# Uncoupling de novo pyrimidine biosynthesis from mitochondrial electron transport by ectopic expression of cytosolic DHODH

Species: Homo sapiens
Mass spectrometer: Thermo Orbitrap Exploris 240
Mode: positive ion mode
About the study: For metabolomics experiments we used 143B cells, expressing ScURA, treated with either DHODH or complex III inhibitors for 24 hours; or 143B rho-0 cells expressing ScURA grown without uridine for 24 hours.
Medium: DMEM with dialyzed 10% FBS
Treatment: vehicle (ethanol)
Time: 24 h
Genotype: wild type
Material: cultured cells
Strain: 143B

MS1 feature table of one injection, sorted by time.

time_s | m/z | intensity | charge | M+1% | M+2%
865 | 706.341 | 2.9e5 | - | - | -
865 | 722.780 | 2.4e5 | - | - | -
865 | 128.944 | 2.4e5 | - | - | -
865 | 128.946 | 2.1e5 | - | - | -
865 | 210.943 | 2.0e5 | - | - | -
865 | 111.712 | 1.8e5 | - | - | -
866 | 212.936 | 9.4e5 | - | - | -
866 | 854.797 | 6.3e5 | - | - | -
866 | 65.870 | 5.5e5 | - | - | -
866 | 274.923 | 5.1e5 | - | - | -
866 | 442.875 | 5.0e5 | - | - | -
866 | 814.278 | 4.4e5 | - | - | -
866 | 75.201 | 4.0e5 | - | - | -
866 | 773.758 | 3.7e5 | - | - | -
866 | 710.286 | 3.2e5 | - | - | -
866 | 65.867 | 3.1e5 | - | - | -
866 | 520.339 | 2.9e5 | - | - | -
866 | 201.073 | 2.8e5 | - | - | -
866 | 155.154 | 2.5e5 | - | - | -
866 | 298.922 | 2.5e5 | - | - | -
866 | 128.973 | 2.1e5 | - | - | -
866 | 732.255 | 1.4e5 | - | - | -
866 | 793.767 | 9.7e5 | - | - | -
866 | 426.869 | 7.9e5 | - | - | -
866 | 870.704 | 7.0e5 | - | - | -
866 | 624.832 | 5.0e5 | - | - | -
866 | 873.803 | 4.9e5 | 2 | 98 | -
866 | 638.797 | 4.3e5 | - | - | -
866 | 606.295 | 3.8e5 | - | - | -
866 | 741.287 | 3.5e5 | - | - | -
866 | 660.779 | 3.1e5 | - | - | -
866 | 548.879 | 2.3e5 | - | - | -
866 | 763.269 | 2.1e5 | - | - | -
867 | 784.734 | 1.1e6 | - | - | -
867 | 835.758 | 9.2e5 | - | - | -
867 | 442.901 | 6.2e5 | - | - | -
867 | 234.928 | 5.6e5 | - | - | -
867 | 217.105 | 5.5e5 | - | - | -
867 | 700.767 | 4.7e5 | - | - | -
867 | 646.313 | 4.2e5 | - | - | -
